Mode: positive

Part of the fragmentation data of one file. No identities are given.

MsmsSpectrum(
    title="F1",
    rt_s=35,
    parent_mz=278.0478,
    peaks=[(79.022, 100), (85.029, 18), (200.052, 24), (239.040, 36), (260.129, 14)]
)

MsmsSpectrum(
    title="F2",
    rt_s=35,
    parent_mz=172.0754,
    peaks=[(172.075, 100)]
)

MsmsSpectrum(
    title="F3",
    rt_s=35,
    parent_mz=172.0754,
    peaks=[(171.157, 21), (172.076, 100)]
)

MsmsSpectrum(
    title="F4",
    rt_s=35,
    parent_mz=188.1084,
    peaks=[(172.075, 7), (179.676, 5), (188.108, 100)]
)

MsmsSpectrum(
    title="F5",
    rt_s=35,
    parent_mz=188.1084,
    peaks=[(79.022, 6), (84.081, 3), (128.078, 4), (130.065, 3), (135.086, 4), (149.102, 100), (159.068, 8), (172.075, 16)]
)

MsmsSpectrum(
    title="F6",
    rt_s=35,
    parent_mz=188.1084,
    peaks=[(79.022, 7), (84.081, 3), (110.096, 2), (128.078, 4), (130.065, 3), (135.086, 5), (149.102, 100), (159.068, 9), (172.075, 17)]
)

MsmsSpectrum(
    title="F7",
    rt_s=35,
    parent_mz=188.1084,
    peaks=[(78.014, 4), (79.022, 7), (84.081, 3), (128.078, 3), (130.065, 2), (135.086, 3), (149.102, 100), (159.068, 6), (172.076, 12)]
)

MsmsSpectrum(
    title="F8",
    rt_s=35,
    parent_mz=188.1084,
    peaks=[(61.011, 2), (62.990, 5), (78.014, 13), (79.022, 10), (84.081, 3), (128.078, 4), (130.065, 2), (135.086, 3), (144.988, 5), (149.102, 100), (150.951, 2), (152.967, 2), (159.068, 7), (172.075, 13), (178.946, 4)]
)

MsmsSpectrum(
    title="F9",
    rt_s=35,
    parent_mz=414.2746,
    peaks=[(118.086, 100)]
)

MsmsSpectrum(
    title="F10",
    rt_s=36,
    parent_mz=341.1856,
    peaks=[(341.185, 100)]
)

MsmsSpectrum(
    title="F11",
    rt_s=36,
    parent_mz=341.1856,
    peaks=[(323.175, 9), (341.186, 100)]
)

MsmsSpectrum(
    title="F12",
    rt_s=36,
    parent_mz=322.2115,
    peaks=[(322.212, 100)]
)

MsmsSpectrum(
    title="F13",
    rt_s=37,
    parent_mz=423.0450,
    peaks=[(423.045, 100)]
)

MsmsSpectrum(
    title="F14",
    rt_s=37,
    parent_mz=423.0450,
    peaks=[(241.038, 31), (285.028, 38), (303.039, 100), (345.030, 95), (363.041, 46)]
)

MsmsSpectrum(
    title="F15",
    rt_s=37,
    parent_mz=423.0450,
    peaks=[(92.027, 70), (303.039, 100), (345.031, 57)]
)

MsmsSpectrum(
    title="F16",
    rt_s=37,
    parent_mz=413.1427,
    peaks=[(409.147, 27), (413.143, 100)]
)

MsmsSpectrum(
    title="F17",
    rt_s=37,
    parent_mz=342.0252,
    peaks=[(176.009, 100), (177.006, 19), (178.005, 4), (178.946, 3), (179.017, 36), (183.995, 22), (184.994, 8), (185.993, 4), (191.978, 10), (204.000, 3), (208.980, 3), (219.010, 9), (219.972, 4), (221.006, 6), (223.943, 5), (228.965, 10), (240.987, 33), (242.983, 3), (245.967, 4), (247.005, 6), (254.964, 4), (256.960, 61), (257.962, 4), (258.956, 6), (269.968, 4), (273.962, 30), (275.958, 7), (297.963, 4), (299.962, 4), (301.957, 56), (302.960, 6), (303.952, 5), (319.001, 30), (320.997, 4), (334.974, 4), (335.992, 3)]
)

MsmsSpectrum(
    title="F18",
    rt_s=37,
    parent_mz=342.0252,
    peaks=[(92.027, 58), (204.962, 100), (222.973, 92), (234.001, 94), (264.010, 79)]
)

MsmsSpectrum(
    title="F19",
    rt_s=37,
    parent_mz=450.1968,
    peaks=[(450.197, 100)]
)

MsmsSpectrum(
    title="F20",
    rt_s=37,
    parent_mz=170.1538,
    peaks=[(170.154, 100)]
)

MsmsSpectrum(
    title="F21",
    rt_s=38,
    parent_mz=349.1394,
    peaks=[(349.139, 100)]
)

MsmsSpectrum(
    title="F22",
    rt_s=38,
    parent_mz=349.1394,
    peaks=[(349.139, 100)]
)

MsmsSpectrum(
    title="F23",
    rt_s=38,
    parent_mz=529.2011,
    peaks=[(502.202, 7), (529.201, 100)]
)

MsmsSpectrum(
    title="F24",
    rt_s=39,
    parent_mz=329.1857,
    peaks=[(311.175, 40), (329.185, 100)]
)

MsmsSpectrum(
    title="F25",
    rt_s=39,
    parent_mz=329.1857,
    peaks=[(311.174, 55), (329.186, 100)]
)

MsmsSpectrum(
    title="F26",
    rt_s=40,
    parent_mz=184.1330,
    peaks=[(184.133, 100)]
)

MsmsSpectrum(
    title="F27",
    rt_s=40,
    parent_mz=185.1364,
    peaks=[(184.133, 100), (185.136, 11)]
)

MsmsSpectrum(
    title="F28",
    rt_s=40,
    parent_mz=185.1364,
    peaks=[(61.011, 9), (62.019, 44), (62.991, 22), (64.015, 8), (78.014, 68), (79.022, 100), (80.025, 7), (81.017, 18), (110.096, 4), (111.100, 8), (114.986, 20), (115.984, 15), (116.979, 4), (123.991, 48), (124.991, 75), (125.115, 5), (133.997, 10), (134.919, 8), (136.919, 3), (137.928, 3), (137.977, 6), (144.988, 25), (145.986, 54), (146.982, 7), (150.951, 19), (151.953, 4), (152.930, 7), (152.951, 8), (153.110, 5), (153.959, 31), (154.993, 43), (168.962, 44), (169.964, 9), (170.960, 16), (182.944, 5), (185.136, 52)]
)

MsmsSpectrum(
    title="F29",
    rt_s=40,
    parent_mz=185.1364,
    peaks=[(61.011, 11), (62.019, 45), (62.991, 22), (64.015, 8), (78.014, 67), (79.022, 100), (80.025, 6), (81.017, 16), (92.028, 3), (110.096, 3), (111.100, 5), (114.986, 16), (115.984, 16), (116.979, 4), (123.991, 40), (124.991, 69), (125.115, 3), (133.997, 10), (134.920, 10), (137.928, 3), (137.977, 8), (144.988, 23), (145.986, 49), (146.981, 8), (150.951, 22), (152.930, 5), (152.951, 10), (153.959, 29), (154.993, 38), (167.954, 4), (168.962, 40), (168.983, 4), (169.965, 8), (170.961, 16), (182.944, 4), (185.137, 26)]
)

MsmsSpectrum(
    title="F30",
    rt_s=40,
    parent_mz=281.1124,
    peaks=[(281.112, 100)]
)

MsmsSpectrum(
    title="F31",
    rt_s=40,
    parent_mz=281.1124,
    peaks=[(117.033, 3), (145.028, 33), (177.054, 100), (281.112, 6)]
)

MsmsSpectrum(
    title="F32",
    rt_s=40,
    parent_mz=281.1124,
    peaks=[(117.033, 3), (145.028, 35), (177.054, 100), (180.984, 4), (281.112, 3)]
)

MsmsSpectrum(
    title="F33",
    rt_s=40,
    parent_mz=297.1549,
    peaks=[(281.112, 59), (282.116, 8), (283.110, 100), (284.114, 12), (297.155, 58)]
)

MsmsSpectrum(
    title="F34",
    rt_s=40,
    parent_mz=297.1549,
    peaks=[(61.011, 52), (79.021, 22), (132.080, 59), (192.101, 67), (192.962, 68), (193.970, 31), (218.911, 40), (236.983, 74), (237.959, 37), (279.143, 37), (297.155, 100)]
)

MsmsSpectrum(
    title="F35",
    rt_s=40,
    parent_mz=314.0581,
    peaks=[(275.051, 35), (276.059, 82), (287.044, 46), (314.058, 100)]
)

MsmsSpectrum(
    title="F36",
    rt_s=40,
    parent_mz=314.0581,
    peaks=[(79.022, 100), (121.028, 24), (206.036, 14), (219.018, 13)]
)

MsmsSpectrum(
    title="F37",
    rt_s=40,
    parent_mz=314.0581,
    peaks=[(79.022, 100), (121.028, 23), (167.028, 16), (206.035, 19)]
)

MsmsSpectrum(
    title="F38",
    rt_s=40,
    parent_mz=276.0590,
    peaks=[(275.051, 42), (276.059, 100)]
)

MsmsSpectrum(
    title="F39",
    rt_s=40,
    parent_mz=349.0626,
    peaks=[(197.081, 15), (215.091, 20), (233.102, 29), (250.128, 43), (255.084, 42), (349.063, 100)]
)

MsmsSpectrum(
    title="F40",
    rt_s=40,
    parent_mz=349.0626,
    peaks=[(211.027, 38), (229.039, 63), (241.039, 22), (247.048, 30), (259.049, 100), (289.059, 73), (349.060, 38)]
)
